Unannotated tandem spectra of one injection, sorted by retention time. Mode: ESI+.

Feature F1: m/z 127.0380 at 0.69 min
m/z | Height
127.0391 | 100.0
124.0075 | 2.5
120.9800 | 7.0
109.0314 | 10.2
108.0420 | 2.9
84.9601 | 42.0
81.0696 | 2.7

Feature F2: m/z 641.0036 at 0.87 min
m/z | Height
641.0023 | 100.0
602.0292 | 53.1
559.9791 | 28.3
559.1591 | 31.0
544.9122 | 23.9
544.7448 | 27.4
520.0050 | 28.3
482.8301 | 22.1
441.4483 | 23.0
341.0540 | 21.2
334.0970 | 30.1
297.1197 | 22.1
295.8875 | 23.0
294.9539 | 31.0

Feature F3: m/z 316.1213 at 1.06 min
m/z | Height
159.0065 | 3.1
151.0645 | 3.3
150.0620 | 10.4
149.0603 | 100.0
105.0340 | 12.1

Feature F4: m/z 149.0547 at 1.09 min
m/z | Height
138.0307 | 17.4
130.0846 | 12.3
105.0336 | 100.0
104.0350 | 26.8
77.0418 | 25.4

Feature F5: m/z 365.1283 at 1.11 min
m/z | Height
355.2130 | 44.2
341.0549 | 67.4
339.2291 | 100.0
324.9069 | 53.5
319.1685 | 55.8
315.0345 | 81.4
298.9750 | 53.5
242.0154 | 44.2
224.0077 | 46.5
221.1228 | 48.8
83.0194 | 74.4

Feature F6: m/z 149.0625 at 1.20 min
m/z | Height
149.0603 | 100.0
132.1047 | 1.7
132.0013 | 1.8
130.9678 | 2.4
120.9778 | 2.0
110.0094 | 2.8
109.0205 | 2.3
108.0534 | 1.7
106.0356 | 2.9
105.0319 | 19.1
104.0092 | 5.4
77.0401 | 1.9

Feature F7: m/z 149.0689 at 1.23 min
m/z | Height
133.0872 | 9.6
132.0045 | 9.6
130.0890 | 14.0
127.0427 | 8.0
107.0476 | 8.4
107.0249 | 12.0
105.0350 | 100.0
95.0525 | 10.8
88.0142 | 9.2

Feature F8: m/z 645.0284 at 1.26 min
m/z | Height
557.0825 | 87.5
543.0993 | 60.0
533.8477 | 65.0
513.6052 | 60.0
504.8861 | 70.0
503.1628 | 60.0
498.9544 | 70.0
480.5424 | 100.0
440.4104 | 87.5
427.2639 | 80.0
408.0345 | 65.0
392.2416 | 62.5
329.8775 | 67.5
271.9227 | 62.5

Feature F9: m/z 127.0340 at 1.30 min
m/z | Height
116.9645 | 12.1
102.9712 | 20.6
85.9630 | 12.1
84.9593 | 100.0
81.0319 | 14.5

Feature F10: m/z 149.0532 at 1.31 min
m/z | Height
144.9934 | 11.1
132.0051 | 7.9
130.0863 | 13.5
105.0343 | 100.0
99.0048 | 12.7

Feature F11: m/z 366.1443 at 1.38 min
m/z | Height
361.2233 | 42.8
355.2094 | 38.1
339.2119 | 47.6
295.2095 | 54.0
267.0267 | 36.5
264.9580 | 44.4
262.9663 | 61.9
246.9161 | 34.9
214.9283 | 47.6
204.8953 | 47.6
161.1407 | 100.0
133.1123 | 55.6
123.0775 | 31.7
74.9370 | 33.3

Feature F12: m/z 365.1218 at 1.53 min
m/z | Height
363.1633 | 55.3
357.2325 | 50.0
355.2089 | 63.1
338.2029 | 78.9
337.2083 | 57.9
299.1407 | 100.0
298.8764 | 84.2
262.9641 | 52.6
249.0736 | 81.6
235.9451 | 47.4
223.0932 | 55.3
151.0481 | 65.8
149.0201 | 63.1
141.9959 | 55.3

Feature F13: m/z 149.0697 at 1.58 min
m/z | Height
132.0040 | 43.3
105.0347 | 100.0
97.9899 | 26.7
77.0381 | 33.3

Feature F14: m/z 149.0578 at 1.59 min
m/z | Height
149.0603 | 100.0
146.0327 | 4.4
132.9850 | 2.3
128.1137 | 5.4
108.0247 | 4.5
106.0393 | 3.4
105.0329 | 20.2
95.0509 | 3.5

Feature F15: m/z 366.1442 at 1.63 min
m/z | Height
366.1407 | 100.0
347.3196 | 22.9
337.2012 | 50.0
320.0135 | 24.0
310.8475 | 28.1
308.9572 | 36.4
303.1396 | 25.0
268.9062 | 24.0
243.1012 | 24.0
215.9917 | 30.2
208.0509 | 25.0
205.0150 | 24.0
194.0450 | 24.0
135.1189 | 27.1

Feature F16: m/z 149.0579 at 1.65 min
m/z | Height
149.0611 | 100.0
139.0291 | 6.3
131.0898 | 5.0
127.0125 | 5.4
122.0042 | 5.7
105.0328 | 45.9
104.0125 | 7.0
97.0054 | 4.3

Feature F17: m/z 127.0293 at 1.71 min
m/z | Height
102.9707 | 12.3
99.0028 | 8.1
84.9601 | 100.0
81.0335 | 22.4

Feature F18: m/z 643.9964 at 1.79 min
m/z | Height
641.0036 | 100.0
598.9844 | 54.4
573.7662 | 47.4
565.6250 | 52.6
505.8875 | 40.4
491.1743 | 38.6
489.9437 | 43.9
465.9295 | 38.6
454.8241 | 52.6
340.8249 | 68.4
330.9428 | 52.6
300.9474 | 36.8
287.9444 | 47.4
283.0431 | 64.9

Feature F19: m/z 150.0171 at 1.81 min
m/z | Height
150.0153 | 43.8
131.9924 | 16.8
131.9731 | 22.5
128.0226 | 17.4
123.9837 | 14.6
110.0066 | 12.9
106.9409 | 9.6
106.0367 | 14.6
105.0351 | 100.0
104.0100 | 11.2
99.0052 | 14.0
80.9859 | 12.9

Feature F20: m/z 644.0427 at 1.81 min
m/z | Height
641.8425 | 86.4
585.7477 | 75.6
518.9852 | 70.3
493.0851 | 70.3
470.3961 | 91.9
467.5045 | 100.0
410.9582 | 73.0
384.8819 | 64.8
381.0565 | 100.0
370.0237 | 75.6
352.0228 | 83.8
347.9775 | 75.6
200.0362 | 70.3
157.0151 | 70.3

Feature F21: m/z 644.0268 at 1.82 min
m/z | Height
640.9990 | 100.0
602.0303 | 66.7
552.0465 | 47.8
547.4065 | 39.1
529.0172 | 39.1
528.9547 | 46.4
493.9832 | 43.5
442.8445 | 43.5
383.9115 | 37.7
381.0301 | 37.7
342.9143 | 79.7
337.0984 | 39.1
204.9577 | 43.5
103.0495 | 37.7

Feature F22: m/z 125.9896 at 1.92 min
m/z | Height
120.9826 | 29.6
84.9594 | 100.0
84.9139 | 17.2
81.0301 | 13.0
78.9879 | 24.9

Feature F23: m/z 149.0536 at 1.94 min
m/z | Height
137.0278 | 21.3
137.0014 | 13.9
131.9872 | 17.2
129.0692 | 20.5
121.0656 | 27.9
105.0343 | 100.0
95.0918 | 36.9

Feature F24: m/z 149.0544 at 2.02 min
m/z | Height
145.0356 | 34.5
106.0371 | 18.2
105.0349 | 100.0
86.0191 | 14.5

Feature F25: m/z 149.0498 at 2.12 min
m/z | Height
132.0058 | 34.0
122.0191 | 42.0
108.9896 | 30.0
105.0347 | 100.0
80.9889 | 25.0

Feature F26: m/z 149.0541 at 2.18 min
m/z | Height
138.0028 | 19.9
133.0736 | 12.5
132.0038 | 38.2
130.0098 | 15.4
122.0143 | 14.7
105.0336 | 100.0
97.0074 | 18.4
95.0519 | 17.6

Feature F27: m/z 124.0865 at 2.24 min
m/z | Height
124.0874 | 100.0
119.0352 | 6.0
109.0265 | 6.6
101.0195 | 9.1
95.0846 | 7.9
83.0584 | 10.4

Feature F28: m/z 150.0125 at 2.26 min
m/z | Height
150.0113 | 56.8
146.0310 | 27.3
140.9499 | 45.5
139.0211 | 28.4
136.9874 | 31.8
122.0219 | 33.0
106.0359 | 35.2
105.0335 | 100.0
99.0035 | 22.7

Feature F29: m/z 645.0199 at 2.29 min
m/z | Height
641.4984 | 100.0
554.4421 | 61.4
549.6741 | 63.6
532.0868 | 59.1
472.9745 | 61.4
467.9294 | 56.8
461.7645 | 86.4
350.8960 | 59.1
340.2214 | 79.6
337.1047 | 95.5
334.1080 | 88.6
237.9150 | 81.8
149.0620 | 59.1
131.0022 | 86.4

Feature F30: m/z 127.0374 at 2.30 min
m/z | Height
127.0402 | 100.0
109.0348 | 17.6
101.0602 | 5.3
84.9610 | 25.8

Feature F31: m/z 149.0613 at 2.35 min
m/z | Height
149.0597 | 100.0
137.0093 | 4.8
119.0468 | 4.3
105.0335 | 15.2

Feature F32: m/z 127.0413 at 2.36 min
m/z | Height
127.0388 | 100.0
102.9711 | 17.6
100.0780 | 5.5
84.9604 | 21.2

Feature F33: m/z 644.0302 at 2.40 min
m/z | Height
641.4801 | 72.5
640.9445 | 70.0
582.0166 | 87.5
559.1050 | 75.0
551.0143 | 80.0
537.6548 | 80.0
509.9413 | 72.5
497.9654 | 72.5
482.8944 | 87.5
443.8796 | 75.0
414.9624 | 67.5
323.0336 | 70.0
323.0077 | 100.0
214.1015 | 75.0

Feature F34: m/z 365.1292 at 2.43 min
m/z | Height
365.1338 | 100.0
363.2081 | 4.7
336.0076 | 2.3
329.9380 | 2.3
320.1588 | 2.3
303.1755 | 2.7
293.9527 | 3.6
281.1867 | 2.4
260.9407 | 6.7
250.9358 | 3.5
240.9418 | 2.9
229.9174 | 2.3
134.0146 | 2.5
115.0555 | 4.0

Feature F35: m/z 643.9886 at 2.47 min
m/z | Height
641.0114 | 100.0
602.0211 | 58.5
564.9977 | 46.3
562.4845 | 39.0
560.9686 | 39.0
558.1783 | 36.6
489.9573 | 46.3
473.1747 | 37.8
416.0865 | 43.9
413.1283 | 36.6
337.1066 | 53.7
334.0981 | 34.2
311.9135 | 34.2
271.9337 | 36.6

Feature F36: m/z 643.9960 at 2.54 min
m/z | Height
641.4957 | 44.4
641.0379 | 54.0
602.0235 | 100.0
599.9366 | 46.0
596.4031 | 38.1
578.5842 | 39.7
537.9656 | 44.4
470.0970 | 36.5
389.0587 | 41.3
355.9505 | 41.3
347.8537 | 36.5
337.1114 | 36.5
286.0362 | 49.2
120.0633 | 50.8

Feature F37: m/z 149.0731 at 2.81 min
m/z | Height
144.9795 | 13.5
139.0337 | 17.3
137.0349 | 22.4
130.0066 | 14.7
107.0095 | 19.9
105.0334 | 100.0

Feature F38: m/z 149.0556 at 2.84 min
m/z | Height
147.0438 | 22.1
132.0098 | 27.7
107.0849 | 9.8
105.0312 | 100.0
99.0029 | 12.3
91.0554 | 10.2
84.9601 | 13.6
80.9493 | 8.5

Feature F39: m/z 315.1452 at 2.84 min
m/z | Height
150.0637 | 13.9
149.0602 | 100.0
105.0343 | 14.4

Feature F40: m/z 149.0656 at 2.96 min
m/z | Height
132.1048 | 8.6
132.0067 | 12.0
130.0078 | 16.1
128.0360 | 11.6
125.9591 | 9.0
106.0372 | 10.5
105.0344 | 100.0

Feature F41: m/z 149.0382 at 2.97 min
m/z | Height
132.0025 | 13.4
131.9529 | 12.2
130.0899 | 23.2
113.9441 | 23.2
105.0337 | 100.0
104.0061 | 13.4
99.0352 | 24.4
85.0536 | 18.9

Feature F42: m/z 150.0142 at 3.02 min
m/z | Height
146.0379 | 18.4
137.0557 | 19.1
122.0235 | 24.3
109.1004 | 19.1
106.0833 | 10.5
105.0324 | 100.0

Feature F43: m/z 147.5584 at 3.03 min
m/z | Height
134.0261 | 53.5
129.9792 | 65.1
128.9493 | 48.9
124.0028 | 53.5
119.0108 | 65.1
105.0529 | 100.0
105.0323 | 55.8

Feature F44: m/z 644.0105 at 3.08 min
m/z | Height
644.0110 | 100.0
641.0048 | 15.8
622.0300 | 6.3
602.0221 | 5.9
520.4620 | 6.8
407.3695 | 7.7
373.9734 | 6.1
337.0941 | 9.8
335.0157 | 9.4
327.1349 | 6.3
264.9343 | 6.1
198.9440 | 8.1
177.0162 | 5.9
145.0244 | 8.1

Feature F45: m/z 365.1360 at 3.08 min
m/z | Height
365.1350 | 100.0
338.1594 | 6.6
322.8441 | 8.3
321.0467 | 5.7
300.0152 | 5.7
296.1615 | 7.1
270.0123 | 8.0
243.0994 | 6.3
228.0435 | 6.0
225.1236 | 10.0
218.0094 | 6.6
217.1141 | 11.4
127.1091 | 9.1
80.9424 | 7.1

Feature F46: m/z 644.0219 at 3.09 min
m/z | Height
640.9792 | 76.2
622.0063 | 69.0
602.0300 | 97.6
545.3669 | 100.0
494.4102 | 61.9
481.9513 | 61.9
368.8925 | 61.9
356.8822 | 64.3
350.9205 | 76.2
310.9100 | 85.7
251.0466 | 64.3
249.9683 | 66.7
222.8845 | 83.3
139.0038 | 78.6

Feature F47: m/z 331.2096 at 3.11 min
m/z | Height
331.2103 | 68.4
329.1952 | 7.0
315.1313 | 4.3
308.8827 | 3.5
262.0128 | 3.5
235.0691 | 4.3
186.9726 | 5.1
182.9719 | 4.3
178.0948 | 3.4
157.0100 | 3.8
150.0625 | 5.3
149.0609 | 100.0
105.0355 | 6.9
105.0143 | 5.4

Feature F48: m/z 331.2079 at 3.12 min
m/z | Height
331.2095 | 93.2
329.1924 | 9.9
230.0559 | 3.1
215.0607 | 3.4
199.0018 | 3.2
150.0622 | 12.5
149.0595 | 100.0
130.0529 | 3.2
105.0352 | 3.6

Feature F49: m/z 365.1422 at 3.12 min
m/z | Height
359.2414 | 61.5
340.8852 | 100.0
337.2081 | 56.4
319.1684 | 69.2
308.9097 | 56.4
297.0942 | 92.3
284.9854 | 69.2
245.1613 | 76.9
245.0348 | 61.5
198.9447 | 71.8
176.0321 | 84.6
165.0907 | 79.5
165.0178 | 61.5
155.0758 | 66.7

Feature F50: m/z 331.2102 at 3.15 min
m/z | Height
331.2097 | 100.0
329.1927 | 11.8
329.1124 | 2.0
285.0140 | 2.0
284.9334 | 2.2
260.9337 | 1.8
248.9963 | 2.4
245.0109 | 2.2
213.0261 | 1.8
150.0675 | 4.3
149.0604 | 48.7
147.0783 | 2.2
112.1357 | 2.3
105.0327 | 2.2

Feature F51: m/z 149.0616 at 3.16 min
m/z | Height
149.0596 | 100.0
145.1179 | 5.3
140.0357 | 7.7
138.0010 | 5.5
131.0844 | 3.4
130.0108 | 3.1
122.0736 | 4.2
121.0654 | 2.9
105.0320 | 41.6
95.0098 | 4.7

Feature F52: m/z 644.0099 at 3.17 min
m/z | Height
644.0064 | 100.0
640.9934 | 15.8
622.0214 | 8.5
535.8890 | 8.5
531.2025 | 8.8
365.9800 | 8.2
355.2166 | 9.1
337.9811 | 10.0
336.0894 | 8.2
332.0104 | 10.0
331.0760 | 8.5
235.9143 | 8.2
209.2439 | 10.6
172.9919 | 9.4

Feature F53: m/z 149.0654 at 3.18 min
m/z | Height
139.0576 | 55.7
139.0285 | 32.9
136.0500 | 38.0
134.0186 | 22.8
131.9280 | 73.4
130.0838 | 40.5
122.0217 | 26.6
121.9917 | 25.3
105.0325 | 100.0
99.0123 | 43.0
88.0779 | 43.0

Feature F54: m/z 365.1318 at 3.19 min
m/z | Height
365.1367 | 100.0
363.1540 | 4.8
339.2117 | 3.7
299.7244 | 3.0
297.8524 | 5.6
272.1431 | 4.4
248.0259 | 6.9
230.0160 | 4.6
218.8947 | 4.6
192.9745 | 4.2
190.9290 | 3.9
186.0121 | 3.0
161.0874 | 3.2
139.0335 | 5.6

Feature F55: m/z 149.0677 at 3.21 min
m/z | Height
147.0225 | 20.0
138.9926 | 41.9
137.0760 | 28.6
132.0073 | 29.5
131.9837 | 27.6
126.9711 | 16.2
116.9668 | 19.1
105.0330 | 100.0
88.9523 | 17.2

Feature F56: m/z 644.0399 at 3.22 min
m/z | Height
641.9651 | 39.5
641.0108 | 100.0
600.9921 | 36.8
536.7120 | 42.1
530.1818 | 38.1
525.9070 | 48.7
513.1254 | 36.8
450.1599 | 39.5
406.9220 | 60.5
337.1097 | 55.2
305.9006 | 35.5
264.0355 | 42.1
228.0481 | 36.8
149.0642 | 35.5

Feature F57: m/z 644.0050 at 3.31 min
m/z | Height
644.0098 | 100.0
641.5220 | 5.3
640.9995 | 13.1
602.0347 | 7.5
514.5181 | 3.6
504.1976 | 3.9
407.2313 | 3.6
373.2321 | 3.4
337.0989 | 4.9
321.9287 | 3.4
291.0186 | 4.6
279.0681 | 3.4
251.9841 | 4.0
248.9991 | 3.5

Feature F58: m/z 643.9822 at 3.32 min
m/z | Height
641.3829 | 100.0
626.1671 | 96.9
616.2281 | 78.8
609.3123 | 81.8
602.0156 | 90.9
586.4432 | 90.9
577.2465 | 72.7
552.1204 | 93.9
542.9131 | 72.7
522.9884 | 87.9
446.0772 | 90.9
437.4397 | 96.9
421.4729 | 84.9
392.4829 | 93.9

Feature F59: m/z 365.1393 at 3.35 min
m/z | Height
363.1875 | 79.5
341.9894 | 82.1
317.9073 | 82.1
316.8876 | 69.2
300.9225 | 61.5
294.9704 | 82.1
292.9125 | 97.4
287.9732 | 64.1
285.9928 | 74.4
285.9265 | 100.0
282.9014 | 61.5
259.0112 | 64.1
248.9550 | 87.2
105.0356 | 61.5

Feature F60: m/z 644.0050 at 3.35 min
m/z | Height
644.0108 | 100.0
641.0144 | 17.8
601.2429 | 6.8
541.9957 | 6.1
496.8131 | 5.9
480.8928 | 6.3
440.9721 | 6.6
377.0596 | 6.1
360.8562 | 6.3
359.0487 | 6.3
333.0730 | 6.3
315.1216 | 6.6
307.0600 | 6.1
208.8549 | 6.8

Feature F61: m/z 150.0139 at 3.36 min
m/z | Height
150.0155 | 75.7
146.0313 | 19.3
138.0310 | 21.4
132.1022 | 19.3
132.0017 | 47.9
128.0154 | 18.6
126.0282 | 17.9
113.9968 | 26.4
105.0336 | 100.0
104.0100 | 19.3
95.0191 | 14.3

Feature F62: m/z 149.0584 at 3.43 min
m/z | Height
149.0598 | 100.0
143.0231 | 2.2
138.0401 | 3.7
132.0089 | 4.5
131.0002 | 2.1
128.0338 | 3.1
105.0343 | 22.4
91.0535 | 3.8
77.0438 | 2.7

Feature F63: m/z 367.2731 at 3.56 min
m/z | Height
365.1378 | 100.0
346.8999 | 6.6
340.1954 | 6.6
339.2161 | 8.9
335.1085 | 6.0
269.9376 | 6.4
249.1175 | 5.7
208.1358 | 5.5
197.0781 | 5.7
176.1330 | 8.9
125.9915 | 5.7
124.0140 | 6.8
118.0947 | 7.0
117.0914 | 16.4

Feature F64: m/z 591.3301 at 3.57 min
m/z | Height
589.2972 | 15.8
469.2521 | 17.2
468.2581 | 11.4
468.2289 | 9.1
466.2340 | 12.6
354.6696 | 8.4
345.1759 | 25.9
344.1713 | 60.4
343.1644 | 100.0
337.0876 | 9.6
280.0838 | 8.4
279.1249 | 8.6
225.1398 | 11.4
176.9361 | 8.6

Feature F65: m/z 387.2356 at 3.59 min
m/z | Height
387.2327 | 100.0
385.1943 | 12.0
384.9963 | 8.6
372.8849 | 7.7
345.0417 | 7.1
342.1591 | 7.1
340.0320 | 9.3
316.0489 | 8.6
227.0255 | 12.3
205.1740 | 9.9
183.1007 | 8.3
157.9706 | 7.7
110.0587 | 8.3
98.9742 | 9.3

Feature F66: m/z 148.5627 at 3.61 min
m/z | Height
132.0033 | 40.0
105.0331 | 100.0
105.0184 | 32.0
88.0226 | 46.0

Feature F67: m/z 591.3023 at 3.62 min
m/z | Height
469.1339 | 6.1
468.2489 | 18.9
466.2315 | 11.2
436.9510 | 6.4
345.1838 | 13.7
344.1747 | 51.9
343.1642 | 100.0
343.1190 | 7.6
337.1036 | 7.1
285.1672 | 6.3
269.1236 | 5.4
256.1039 | 5.6
221.1130 | 5.8
211.1203 | 6.1

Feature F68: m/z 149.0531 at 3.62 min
m/z | Height
138.0350 | 100.0
122.0176 | 38.5
105.0375 | 98.1
88.0142 | 40.4

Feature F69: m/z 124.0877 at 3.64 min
m/z | Height
124.0871 | 100.0
122.0342 | 9.1
120.9791 | 10.7
114.9637 | 5.8
80.0493 | 7.8

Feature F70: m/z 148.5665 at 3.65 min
m/z | Height
133.0822 | 24.5
131.9998 | 37.8
130.9618 | 11.9
114.0101 | 18.9
113.0174 | 18.2
105.0330 | 100.0
100.9127 | 16.1

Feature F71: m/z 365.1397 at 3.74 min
m/z | Height
365.1351 | 100.0
337.1451 | 4.2
319.9128 | 4.0
317.9396 | 6.6
310.8932 | 5.5
293.9117 | 6.4
293.2358 | 7.3
291.1669 | 6.2
286.0965 | 5.8
255.9805 | 6.0
250.8322 | 4.9
221.0400 | 5.5
220.0239 | 6.0
191.9637 | 6.0

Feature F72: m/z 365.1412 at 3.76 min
m/z | Height
365.1372 | 100.0
359.2835 | 8.2
339.2218 | 8.0
337.2068 | 6.5
330.2163 | 6.8
302.1915 | 8.2
295.1822 | 8.5
286.1390 | 6.8
241.1296 | 7.7
161.0922 | 10.5
150.8172 | 6.5
140.9984 | 7.7
121.0306 | 7.1
115.0766 | 6.0

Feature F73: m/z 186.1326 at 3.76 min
m/z | Height
181.9218 | 9.1
181.1250 | 27.2
180.0210 | 19.9
169.1553 | 13.5
164.1135 | 21.6
163.9408 | 11.7
163.1166 | 100.0
161.1072 | 14.6
150.9563 | 9.4
145.1054 | 24.9
140.9976 | 14.9
127.0916 | 13.7
127.0758 | 9.1
84.9598 | 12.6

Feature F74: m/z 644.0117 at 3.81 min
m/z | Height
644.0037 | 100.0
602.0197 | 7.1
551.9664 | 10.4
540.9843 | 8.0
535.1236 | 7.1
530.1180 | 8.2
496.9951 | 7.5
487.4474 | 9.2
424.9950 | 7.1
418.0926 | 9.2
337.1035 | 11.3
327.1515 | 7.1
228.1349 | 7.3
149.0565 | 11.8

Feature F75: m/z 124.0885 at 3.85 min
m/z | Height
124.0866 | 100.0
112.0379 | 7.1
110.0278 | 10.3
84.9560 | 5.7
83.0591 | 5.4

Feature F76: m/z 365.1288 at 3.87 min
m/z | Height
365.1338 | 100.0
363.2165 | 10.0
363.1803 | 6.3
346.2248 | 5.9
341.1197 | 7.2
328.9732 | 6.5
321.0155 | 10.0
320.2180 | 6.1
295.2390 | 6.5
204.9142 | 5.9
159.0126 | 7.2
140.9910 | 8.5
110.0662 | 5.9
95.0652 | 7.2

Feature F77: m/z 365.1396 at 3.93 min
m/z | Height
365.1360 | 100.0
311.0349 | 9.5
296.1476 | 8.9
292.9312 | 9.8
287.9290 | 7.3
270.9597 | 11.3
261.1180 | 10.1
243.0885 | 13.5
233.9670 | 8.9
201.0809 | 12.2
159.0116 | 7.6
140.0780 | 11.6
137.0988 | 7.3
116.0754 | 8.6

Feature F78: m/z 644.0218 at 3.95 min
m/z | Height
644.0121 | 100.0
641.0128 | 14.1
622.0346 | 7.3
557.0098 | 6.8
551.0472 | 6.6
531.1366 | 9.4
516.4530 | 6.4
513.0306 | 8.7
484.1873 | 7.6
427.7698 | 6.4
356.0569 | 6.6
334.9613 | 6.4
153.8849 | 9.4
100.9931 | 6.8

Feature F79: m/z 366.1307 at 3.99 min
m/z | Height
344.1629 | 71.4
338.6856 | 77.1
317.2027 | 94.3
288.9377 | 71.4
273.1597 | 82.8
266.9395 | 100.0
242.1471 | 74.3
219.9529 | 85.7
199.0176 | 68.6
197.2401 | 91.4
173.9479 | 68.6
164.9819 | 68.6
128.9909 | 74.3
107.9516 | 68.6

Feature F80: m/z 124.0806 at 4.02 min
m/z | Height
99.9492 | 40.4
97.9898 | 34.1
94.0659 | 59.6
83.0628 | 100.0

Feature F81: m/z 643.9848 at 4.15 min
m/z | Height
576.1517 | 61.4
510.9609 | 68.2
440.0156 | 100.0
435.1739 | 63.6
416.9729 | 68.2
414.9785 | 75.0
409.0575 | 63.6
385.2234 | 70.5
371.0750 | 63.6
296.9344 | 65.9
290.9701 | 61.4
267.9612 | 65.9
223.1285 | 75.0
98.0174 | 59.1

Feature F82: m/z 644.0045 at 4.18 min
m/z | Height
644.0107 | 100.0
641.9788 | 6.4
641.6005 | 6.4
583.1530 | 7.2
580.9944 | 7.2
515.0107 | 8.0
490.8953 | 6.6
473.9950 | 6.9
430.1054 | 8.2
393.9629 | 6.4
295.0875 | 6.9
291.1213 | 8.2
169.0054 | 11.7
167.0239 | 8.8

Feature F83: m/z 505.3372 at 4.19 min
m/z | Height
505.3305 | 100.0
485.0219 | 14.4
479.5320 | 8.6
454.2097 | 11.0
406.4231 | 9.5
405.9305 | 12.0
331.0580 | 9.2
324.9670 | 8.6
291.0263 | 12.0
279.8633 | 9.5
198.0927 | 8.0
181.1228 | 9.5
152.9348 | 9.5
109.0727 | 10.7

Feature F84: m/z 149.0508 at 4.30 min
m/z | Height
138.0353 | 32.3
131.0844 | 19.3
106.0329 | 18.5
105.0350 | 100.0
88.0213 | 24.2

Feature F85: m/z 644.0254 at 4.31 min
m/z | Height
642.3204 | 62.2
641.0040 | 100.0
623.0754 | 55.5
521.0128 | 73.3
454.3207 | 57.8
379.0284 | 68.9
326.0094 | 60.0
286.0560 | 53.3
279.9732 | 75.5
216.9215 | 53.3
208.0580 | 53.3
179.0133 | 60.0
167.0276 | 60.0
135.0013 | 53.3

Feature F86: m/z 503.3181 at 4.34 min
m/z | Height
503.3174 | 100.0
443.0308 | 8.8
405.1335 | 8.0
401.3282 | 8.8
371.0940 | 9.6
308.8213 | 8.6
296.1107 | 10.2
295.0853 | 7.2
272.1032 | 7.5
257.0067 | 7.2
224.1411 | 7.2
213.1501 | 7.2
143.1169 | 8.3
99.9867 | 7.8

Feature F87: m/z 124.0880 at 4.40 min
m/z | Height
124.0868 | 100.0
78.0333 | 6.5

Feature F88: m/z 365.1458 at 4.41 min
m/z | Height
363.1785 | 85.4
337.2092 | 58.5
315.0187 | 51.2
300.1368 | 97.6
278.9336 | 70.7
269.9649 | 65.9
269.0052 | 61.0
261.2929 | 100.0
231.1718 | 53.7
230.9063 | 56.1
219.0143 | 82.9
193.0779 | 78.1
158.9078 | 63.4
158.0158 | 56.1

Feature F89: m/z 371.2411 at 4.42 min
m/z | Height
371.2401 | 100.0
369.0164 | 8.2
354.2455 | 12.3
348.0083 | 13.2
347.0139 | 10.1
338.9855 | 8.8
329.1915 | 7.9
322.9460 | 8.2
318.7176 | 10.1
309.9585 | 10.1
306.9951 | 10.1
288.7159 | 10.1
287.0378 | 7.9
212.0445 | 8.5

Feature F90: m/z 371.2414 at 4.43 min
m/z | Height
371.2402 | 100.0
369.2950 | 14.1
369.1863 | 12.8
360.0179 | 18.5
358.0218 | 12.5
336.8510 | 12.8
326.7862 | 10.5
321.1773 | 10.2
313.1019 | 10.2
300.0186 | 11.2
271.8788 | 14.1
231.1608 | 11.8
210.9198 | 10.5
207.9790 | 9.9

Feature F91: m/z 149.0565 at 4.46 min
m/z | Height
146.0364 | 14.2
143.0303 | 10.1
105.0332 | 100.0
104.0106 | 9.6
98.9713 | 15.2

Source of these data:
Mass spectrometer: impact
Study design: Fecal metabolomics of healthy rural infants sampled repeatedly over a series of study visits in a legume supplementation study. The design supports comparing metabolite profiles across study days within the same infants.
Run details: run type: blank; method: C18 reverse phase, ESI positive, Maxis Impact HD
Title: Malawi Legume Study
MassIVE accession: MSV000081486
